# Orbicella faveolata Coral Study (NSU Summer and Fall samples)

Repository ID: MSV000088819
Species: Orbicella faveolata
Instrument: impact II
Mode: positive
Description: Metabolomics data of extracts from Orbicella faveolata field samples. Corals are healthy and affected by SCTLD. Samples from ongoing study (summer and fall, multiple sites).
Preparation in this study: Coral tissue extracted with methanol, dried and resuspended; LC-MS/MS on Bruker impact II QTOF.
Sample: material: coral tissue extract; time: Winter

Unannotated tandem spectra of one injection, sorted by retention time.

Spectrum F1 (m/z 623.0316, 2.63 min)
# mass	RelativeIntensity [%]
125.9908	14
269.9376	14
289.9429	19
331.9545	24
351.9597	17
353.9557	18
393.9695	48
413.9765	25
455.9873	28
475.9954	29
477.9908	50
540.0054	80
558.0179	26
623.0319	100

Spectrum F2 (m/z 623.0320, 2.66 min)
# mass	RelativeIntensity [%]
269.9374	11
289.9435	15
290.9280	14
311.9448	11
331.9546	30
351.9607	23
393.9718	32
413.9771	24
415.9743	16
455.9885	29
475.9934	22
477.9894	34
540.0062	69
558.0143	20
623.0323	100

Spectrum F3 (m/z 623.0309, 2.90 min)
# mass	RelativeIntensity [%]
289.9426	12
331.9560	24
351.9593	21
393.9710	39
413.9747	25
415.9721	20
455.9848	24
475.9923	36
477.9887	41
540.0065	81
558.0173	30
623.0308	100

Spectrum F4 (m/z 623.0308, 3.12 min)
# mass	RelativeIntensity [%]
125.9918	12
269.9384	11
287.9482	10
289.9426	12
290.9267	12
331.9546	20
351.9576	10
393.9712	36
413.9778	22
415.9713	23
455.9881	27
457.9848	11
475.9960	21
477.9891	37
540.0076	76
541.0062	16
558.0162	28
623.0309	100

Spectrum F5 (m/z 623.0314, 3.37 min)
# mass	RelativeIntensity [%]
125.9919	13
289.9408	14
331.9531	25
351.9619	17
393.9703	37
413.9776	23
415.9742	18
455.9869	30
475.9956	28
477.9881	37
540.0060	69
541.0104	12
558.0156	28
623.0320	100

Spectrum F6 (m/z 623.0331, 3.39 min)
# mass	RelativeIntensity [%]
125.9916	14
289.9429	12
290.9276	12
329.9575	12
331.9550	23
351.9603	18
393.9713	31
413.9783	20
415.9753	19
455.9881	29
475.9951	27
477.9913	41
540.0068	74
541.0058	13
558.0197	26
623.0327	100

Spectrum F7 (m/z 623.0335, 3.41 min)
# mass	RelativeIntensity [%]
289.9433	14
291.9384	11
331.9543	27
351.9621	15
393.9705	39
413.9776	23
415.9742	22
455.9876	23
475.9921	26
477.9913	41
540.0066	75
558.0178	31
623.0312	100

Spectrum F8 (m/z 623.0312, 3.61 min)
# mass	RelativeIntensity [%]
125.9923	11
269.9389	15
289.9445	16
331.9547	30
353.9546	11
393.9709	50
413.9765	29
415.9756	20
455.9861	27
475.9950	32
477.9901	37
540.0058	80
558.0140	27
623.0309	100

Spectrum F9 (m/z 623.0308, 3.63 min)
# mass	RelativeIntensity [%]
269.9375	11
290.9283	11
331.9538	22
351.9602	16
393.9715	29
413.9783	26
415.9734	21
455.9883	26
475.9948	33
477.9924	41
540.0068	68
558.0178	27
623.0314	100

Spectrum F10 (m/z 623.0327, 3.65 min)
# mass	RelativeIntensity [%]
125.9908	14
269.9365	15
289.9429	13
290.9262	14
331.9529	32
351.9575	16
393.9704	37
413.9807	23
415.9703	20
455.9874	32
475.9940	30
477.9902	37
540.0052	76
558.0173	25
623.0311	100

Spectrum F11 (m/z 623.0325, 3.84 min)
# mass	RelativeIntensity [%]
125.9921	14
287.9483	14
289.9419	20
331.9536	27
351.9603	28
393.9717	55
413.9768	30
415.9716	20
455.9883	31
475.9931	26
477.9897	37
540.0068	82
558.0161	36
623.0304	100

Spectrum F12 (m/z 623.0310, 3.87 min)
# mass	RelativeIntensity [%]
289.9427	19
331.9552	26
351.9601	17
393.9724	37
413.9776	20
415.9732	21
455.9879	29
475.9937	29
477.9903	42
540.0060	78
558.0151	27
623.0309	100

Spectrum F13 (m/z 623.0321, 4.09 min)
# mass	RelativeIntensity [%]
289.9434	18
331.9559	23
351.9601	18
393.9723	32
413.9779	22
415.9729	21
455.9858	17
475.9930	24
477.9898	41
540.0068	68
558.0172	23
623.0319	100

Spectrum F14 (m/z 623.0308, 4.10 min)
# mass	RelativeIntensity [%]
287.9452	13
289.9428	13
331.9543	36
351.9612	19
393.9713	40
413.9764	30
415.9728	17
455.9868	34
457.9831	17
475.9937	22
477.9897	37
540.0078	79
558.0176	25
623.0307	100

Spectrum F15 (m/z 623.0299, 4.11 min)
# mass	RelativeIntensity [%]
125.9908	11
289.9441	15
331.9537	25
351.9610	12
393.9712	36
413.9788	23
415.9725	14
455.9901	28
475.9929	27
477.9891	35
540.0068	64
558.0187	21
623.0334	100

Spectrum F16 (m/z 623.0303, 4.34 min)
# mass	RelativeIntensity [%]
125.9910	12
291.9388	14
331.9538	25
351.9613	22
393.9725	36
413.9781	26
415.9744	22
455.9883	27
475.9934	32
477.9924	39
540.0063	86
558.0167	31
623.0319	100

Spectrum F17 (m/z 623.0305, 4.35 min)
# mass	RelativeIntensity [%]
269.9373	13
287.9470	12
331.9549	22
351.9619	15
393.9714	37
413.9782	19
415.9739	22
455.9871	26
475.9943	25
477.9915	33
540.0065	63
558.0204	25
623.0309	100

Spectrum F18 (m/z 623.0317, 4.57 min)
# mass	RelativeIntensity [%]
125.9908	20
289.9427	18
331.9547	28
351.9608	20
353.9557	13
393.9714	42
413.9802	29
415.9699	18
455.9880	31
475.9958	29
477.9896	35
540.0073	77
558.0154	28
623.0319	100

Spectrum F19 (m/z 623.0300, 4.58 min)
# mass	RelativeIntensity [%]
269.9378	15
289.9432	17
291.9378	14
331.9537	28
351.9600	17
393.9713	32
413.9757	21
415.9753	17
455.9898	29
475.9924	36
477.9907	38
540.0071	69
558.0189	30
623.0302	100

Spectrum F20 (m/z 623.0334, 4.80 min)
# mass	RelativeIntensity [%]
289.9451	20
393.9724	41
413.9784	25
415.9735	23
455.9880	31
475.9940	32
477.9892	35
540.0049	80
558.0176	27
623.0341	100

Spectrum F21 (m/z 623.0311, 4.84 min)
# mass	RelativeIntensity [%]
289.9460	25
331.9515	31
351.9589	19
393.9707	47
413.9767	28
415.9755	21
455.9870	25
475.9924	33
477.9889	48
540.0054	80
558.0168	35
623.0300	100

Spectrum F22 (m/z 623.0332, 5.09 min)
# mass	RelativeIntensity [%]
289.9431	20
331.9537	26
351.9592	24
393.9695	48
413.9739	27
415.9712	22
455.9867	27
475.9939	33
477.9916	40
540.0052	71
558.0179	32
623.0305	100

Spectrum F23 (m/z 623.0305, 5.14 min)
# mass	RelativeIntensity [%]
125.9912	13
331.9537	27
393.9702	43
413.9792	24
455.9883	28
475.9926	28
477.9875	30
540.0076	64
558.0168	25
623.0304	100

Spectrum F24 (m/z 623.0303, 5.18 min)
# mass	RelativeIntensity [%]
331.9543	23
393.9699	36
413.9772	21
415.9721	18
455.9865	19
475.9946	26
477.9908	32
540.0054	61
558.0159	27
623.0301	100

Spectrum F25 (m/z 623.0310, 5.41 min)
# mass	RelativeIntensity [%]
125.9912	15
289.9430	21
331.9551	42
351.9597	27
393.9700	58
413.9772	26
455.9907	33
475.9937	37
477.9917	49
540.0062	68
558.0175	28
623.0312	100

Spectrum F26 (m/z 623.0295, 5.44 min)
# mass	RelativeIntensity [%]
289.9418	16
331.9515	17
351.9614	21
393.9706	39
413.9763	30
455.9854	27
475.9915	27
477.9896	45
540.0048	74
558.0184	23
623.0301	100

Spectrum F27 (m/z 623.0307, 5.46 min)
# mass	RelativeIntensity [%]
331.9533	28
351.9597	29
393.9709	45
413.9777	23
415.9721	26
455.9903	25
475.9981	34
477.9910	41
540.0065	77
558.0198	37
623.0317	100

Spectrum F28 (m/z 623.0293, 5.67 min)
# mass	RelativeIntensity [%]
331.9534	23
351.9587	20
393.9722	32
413.9769	24
415.9729	16
455.9888	22
475.9930	25
477.9892	37
540.0072	66
558.0188	18
623.0324	100

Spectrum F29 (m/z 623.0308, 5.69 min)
# mass	RelativeIntensity [%]
393.9702	38
413.9759	23
455.9887	23
475.9915	25
477.9893	38
540.0061	79
558.0145	26
623.0316	100

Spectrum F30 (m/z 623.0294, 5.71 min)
# mass	RelativeIntensity [%]
125.9913	18
289.9467	21
331.9536	45
393.9715	47
413.9773	36
415.9731	24
455.9879	35
457.9853	15
475.9980	43
477.9883	44
540.0060	81
558.0187	33
623.0309	100

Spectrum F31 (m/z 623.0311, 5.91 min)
# mass	RelativeIntensity [%]
289.9440	23
393.9718	41
413.9797	29
475.9938	20
477.9900	36
540.0092	77
558.0216	28
623.0329	100

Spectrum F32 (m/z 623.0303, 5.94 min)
# mass	RelativeIntensity [%]
269.9366	18
331.9531	21
351.9588	23
393.9721	35
413.9780	32
455.9854	28
475.9946	29
477.9900	41
540.0051	75
558.0154	25
623.0319	100

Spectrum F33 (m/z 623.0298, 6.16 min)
# mass	RelativeIntensity [%]
289.9450	19
331.9526	30
393.9710	39
413.9781	23
415.9706	21
455.9854	23
475.9935	39
477.9898	33
540.0054	75
558.0151	26
623.0295	100

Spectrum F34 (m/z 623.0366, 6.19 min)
# mass	RelativeIntensity [%]
331.9550	19
351.9591	20
393.9693	35
413.9756	21
415.9718	19
455.9874	25
475.9914	19
477.9875	34
540.0058	69
558.0146	27
623.0297	100

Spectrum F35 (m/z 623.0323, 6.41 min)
# mass	RelativeIntensity [%]
289.9438	20
331.9528	24
351.9602	20
393.9709	35
455.9852	26
475.9935	36
477.9869	44
540.0073	84
558.0186	32
623.0316	100

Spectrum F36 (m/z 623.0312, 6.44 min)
# mass	RelativeIntensity [%]
331.9518	25
393.9712	39
455.9895	19
475.9921	30
477.9900	36
540.0084	68
558.0161	21
623.0310	100

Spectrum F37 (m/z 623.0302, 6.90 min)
# mass	RelativeIntensity [%]
393.9722	43
413.9748	32
455.9884	33
477.9862	38
540.0063	84
558.0170	30
623.0314	100

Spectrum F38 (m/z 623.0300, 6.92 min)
# mass	RelativeIntensity [%]
331.9572	22
393.9713	37
475.9943	25
477.9867	33
540.0063	71
558.0177	22
623.0303	100

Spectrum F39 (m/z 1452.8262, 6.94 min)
# mass	RelativeIntensity [%]
136.0758	5
1446.4926	8
1446.8282	9
1447.8235	5
1452.8271	100

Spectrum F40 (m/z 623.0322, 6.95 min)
# mass	RelativeIntensity [%]
289.9442	32
331.9553	34
393.9706	46
413.9768	31
415.9742	35
455.9852	42
475.9981	38
477.9896	47
540.0074	88
558.0170	33
623.0303	100

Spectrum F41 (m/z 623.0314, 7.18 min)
# mass	RelativeIntensity [%]
331.9545	21
393.9696	24
455.9905	25
475.9936	25
477.9908	31
540.0062	63
623.0314	100

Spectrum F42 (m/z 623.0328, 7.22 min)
# mass	RelativeIntensity [%]
331.9552	22
393.9713	37
455.9849	21
477.9900	33
540.0074	62
558.0168	22
623.0297	100

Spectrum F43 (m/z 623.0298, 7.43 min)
# mass	RelativeIntensity [%]
331.9554	20
393.9694	43
413.9767	30
475.9923	24
477.9879	41
540.0055	68
558.0150	25
623.0299	100

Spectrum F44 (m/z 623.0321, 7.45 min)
# mass	RelativeIntensity [%]
331.9547	27
393.9708	34
477.9915	26
540.0067	64
623.0316	100

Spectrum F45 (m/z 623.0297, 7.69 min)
# mass	RelativeIntensity [%]
125.9916	22
331.9527	23
393.9710	47
455.9873	37
475.9935	33
477.9892	39
540.0053	71
558.0173	32
623.0306	100

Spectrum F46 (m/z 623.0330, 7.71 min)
# mass	RelativeIntensity [%]
289.9439	21
331.9535	27
393.9706	31
415.9710	27
455.9880	26
477.9920	31
540.0067	71
558.0166	31
623.0322	100

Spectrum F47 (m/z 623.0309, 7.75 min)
# mass	RelativeIntensity [%]
289.9426	20
331.9523	24
393.9702	31
413.9779	19
455.9915	26
477.9889	39
540.0083	65
558.0185	27
623.0315	100

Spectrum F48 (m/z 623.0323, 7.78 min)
# mass	RelativeIntensity [%]
289.9441	21
331.9541	28
393.9715	37
413.9755	30
455.9872	23
475.9957	35
477.9913	37
540.0064	71
558.0159	34
623.0294	100

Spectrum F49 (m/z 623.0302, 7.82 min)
# mass	RelativeIntensity [%]
125.9916	17
289.9438	18
331.9530	27
393.9701	30
413.9771	28
475.9944	24
477.9897	47
540.0070	72
623.0326	100

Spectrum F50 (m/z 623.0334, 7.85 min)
# mass	RelativeIntensity [%]
289.9440	21
331.9545	23
393.9710	33
413.9762	25
475.9940	31
477.9889	41
540.0071	78
623.0295	100

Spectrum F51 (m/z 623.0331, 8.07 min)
# mass	RelativeIntensity [%]
331.9527	25
393.9695	41
413.9772	21
455.9895	27
475.9933	23
477.9906	31
540.0063	73
558.0170	25
623.0315	100

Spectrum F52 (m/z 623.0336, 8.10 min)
# mass	RelativeIntensity [%]
289.9409	18
331.9535	23
393.9700	33
413.9758	22
477.9886	39
540.0048	72
623.0316	100

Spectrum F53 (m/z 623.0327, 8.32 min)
# mass	RelativeIntensity [%]
393.9714	50
475.9950	30
477.9891	36
540.0081	65
623.0299	100

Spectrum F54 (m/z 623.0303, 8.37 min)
# mass	RelativeIntensity [%]
331.9561	32
393.9706	48
413.9749	21
475.9955	28
477.9868	47
540.0073	71
558.0148	33
623.0295	100

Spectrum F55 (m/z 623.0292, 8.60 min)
# mass	RelativeIntensity [%]
331.9556	36
393.9711	53
415.9734	27
455.9870	31
475.9944	38
477.9879	43
540.0054	70
558.0139	28
623.0306	100

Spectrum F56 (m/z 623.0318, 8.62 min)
# mass	RelativeIntensity [%]
331.9515	20
393.9724	40
475.9941	29
477.9892	35
540.0057	64
558.0175	32
623.0315	100

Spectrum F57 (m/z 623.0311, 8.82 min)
# mass	RelativeIntensity [%]
289.9423	19
331.9534	31
393.9704	34
413.9748	17
415.9722	19
475.9927	29
477.9893	41
540.0065	70
558.0160	26
623.0297	100

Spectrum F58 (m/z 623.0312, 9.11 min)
# mass	RelativeIntensity [%]
289.9434	21
393.9714	34
413.9791	24
475.9962	32
477.9889	39
540.0079	68
558.0151	26
623.0323	100

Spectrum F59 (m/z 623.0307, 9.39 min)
# mass	RelativeIntensity [%]
393.9702	39
413.9756	22
455.9871	31
475.9917	28
477.9932	32
540.0054	81
623.0304	100

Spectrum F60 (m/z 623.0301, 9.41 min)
# mass	RelativeIntensity [%]
331.9528	30
393.9706	40
455.9872	31
475.9957	28
477.9900	43
540.0054	67
558.0184	24
623.0300	100

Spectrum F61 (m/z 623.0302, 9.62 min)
# mass	RelativeIntensity [%]
331.9544	21
393.9704	37
415.9742	21
455.9865	25
477.9877	43
540.0066	69
623.0327	100

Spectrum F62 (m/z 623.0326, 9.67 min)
# mass	RelativeIntensity [%]
393.9680	33
413.9782	31
455.9874	24
475.9948	36
477.9907	33
540.0040	75
623.0347	100

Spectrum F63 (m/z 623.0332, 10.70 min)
# mass	RelativeIntensity [%]
393.9716	42
455.9883	36
475.9960	41
477.9911	43
540.0051	79
558.0148	32
623.0302	100

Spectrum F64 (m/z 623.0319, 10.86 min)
# mass	RelativeIntensity [%]
331.9538	24
393.9692	29
415.9708	24
455.9871	31
475.9925	28
477.9898	46
540.0058	71
558.0126	34
623.0294	100

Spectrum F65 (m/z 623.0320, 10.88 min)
# mass	RelativeIntensity [%]
393.9701	33
415.9736	23
455.9876	22
477.9875	46
540.0073	65
623.0319	100

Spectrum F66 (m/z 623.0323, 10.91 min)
# mass	RelativeIntensity [%]
289.9431	25
393.9706	38
475.9925	25
477.9906	44
540.0090	66
558.0145	24
623.0312	100

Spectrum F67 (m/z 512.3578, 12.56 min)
# mass	RelativeIntensity [%]
104.1066	100
105.1100	6
119.0844	5
132.1012	18
512.3566	56

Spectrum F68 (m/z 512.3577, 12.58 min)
# mass	RelativeIntensity [%]
86.0962	7
104.1067	100
132.1017	17
184.0724	5
512.3563	61

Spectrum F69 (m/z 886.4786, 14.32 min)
# mass	RelativeIntensity [%]
184.0721	5
262.2528	3
280.2625	3
368.0510	4
500.4818	3
518.4929	4
884.4839	7
886.4797	100

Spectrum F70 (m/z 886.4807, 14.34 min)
# mass	RelativeIntensity [%]
184.0728	5
262.2529	3
280.2610	3
350.0379	3
368.0506	3
500.4832	4
518.4914	4
884.4856	6
886.4792	100

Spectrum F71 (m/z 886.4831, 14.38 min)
# mass	RelativeIntensity [%]
184.0733	4
262.2538	2
368.0516	2
518.4904	4
884.4890	6
886.4832	100

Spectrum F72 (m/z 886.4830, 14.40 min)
# mass	RelativeIntensity [%]
184.0726	4
262.2506	2
368.0490	3
500.4811	3
518.4935	5
884.4864	7
886.4811	100

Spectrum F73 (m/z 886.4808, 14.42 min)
# mass	RelativeIntensity [%]
184.0726	3
262.2531	2
350.0393	2
368.0511	2
518.4934	4
884.4853	7
886.4803	100

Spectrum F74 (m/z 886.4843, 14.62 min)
# mass	RelativeIntensity [%]
184.0733	7
262.2545	5
280.2636	3
350.0430	4
368.0526	4
500.4843	5
518.4958	7
884.4885	6
886.4825	100
